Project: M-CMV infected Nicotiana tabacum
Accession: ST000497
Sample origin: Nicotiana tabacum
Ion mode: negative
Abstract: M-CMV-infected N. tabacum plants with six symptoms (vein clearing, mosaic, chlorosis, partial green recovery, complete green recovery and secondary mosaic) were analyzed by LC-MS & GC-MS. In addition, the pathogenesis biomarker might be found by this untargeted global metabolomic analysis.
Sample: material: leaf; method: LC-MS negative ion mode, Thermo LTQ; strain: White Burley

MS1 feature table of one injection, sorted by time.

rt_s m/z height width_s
181 250.2 2.7e3 2
181 411.2 9.5e2 4
181 449.2 2.4e3 6
181 178.3 2.3e3 5
181 220.1 2.0e3 2
181 229.0 1.9e3 12
181 224.2 1.5e3 3
182 716.2 6.9e3 2
182 686.3 1.7e3 1
182 341.1 1.7e3 3
182 330.1 8.7e2 3
182 335.0 7.7e2 3
182 227.1 5.8e3 3
182 375.1 2.5e3 3
182 477.3 1.6e3 2
182 205.1 1.5e3 6
182 374.7 1.1e3 2
182 392.4 8.8e2 5
182 438.4 8.0e2 8
183 250.9 4.0e3 3
183 357.3 3.7e3 3
183 397.2 1.1e3 4
183 431.4 8.7e2 3
183 420.1 8.0e2 2
183 312.9 1.1e3 3
183 372.2 1.1e3 3
184 821.3 1.2e3 2
184 370.2 1.1e3 2
184 670.1 7.6e2 4
184 485.3 2.9e3 2
184 368.9 1.4e3 3
184 221.0 1.1e3 3
184 248.2 8.9e2 5
184 325.0 8.5e2 5
185 237.0 2.8e3 3
185 293.1 1.7e3 2
185 188.2 1.0e3 11
185 264.2 9.5e2 2
185 716.4 5.9e3 2
185 362.1 2.1e3 3
185 365.2 1.9e3 7
185 263.1 1.9e3 2
185 407.2 1.1e3 3
185 615.1 9.9e2 4
185 448.2 9.3e2 6
185 708.4 8.3e2 3
186 445.2 3.0e3 3
186 249.1 1.9e3 2
186 403.2 1.8e3 4
186 725.3 1.6e3 2
186 730.7 9.7e2 3
186 727.6 8.9e2 3
186 724.2 7.7e2 3
186 417.3 2.9e3 2
186 437.3 2.0e3 2
187 644.4 7.7e2 6
187 645.2 1.1e3 2
187 291.1 1.1e3 4
187 646.2 9.0e2 4
187 266.7 7.8e2 4
188 435.4 1.5e3 2
188 383.2 1.0e3 3
188 434.4 9.8e2 5
188 471.3 8.6e2 3
188 479.3 5.5e3 2
188 431.0 4.4e3 2
188 160.2 1.8e3 4
188 261.1 1.7e3 5
188 643.4 1.1e3 3
188 409.2 1.1e3 6
188 450.2 9.5e2 3
188 487.3 7.6e2 7
189 225.1 5.3e3 2
189 214.2 4.4e3 2
189 869.4 4.4e3 2
189 254.3 2.8e3 5
189 401.1 1.0e3 6
189 206.3 9.2e2 13
189 267.1 9.1e2 12
189 647.2 8.1e2 3
189 452.8 8.0e2 3
189 207.1 3.3e3 3
189 96.2 2.1e3 5
189 482.3 1.3e3 4
189 391.3 1.0e3 4
190 300.2 2.2e3 3
190 361.4 2.1e3 3
190 318.5 1.5e3 19
190 426.3 9.6e2 3
190 302.7 9.3e2 3
190 335.2 4.4e3 2
190 425.2 2.0e3 4
190 393.2 1.7e3 4
190 429.2 1.4e3 5
190 523.3 1.3e3 5
190 424.1 1.2e3 5
190 541.2 8.9e2 2
190 342.1 8.7e2 4
190 328.0 6.5e3 3
190 326.0 5.7e3 3
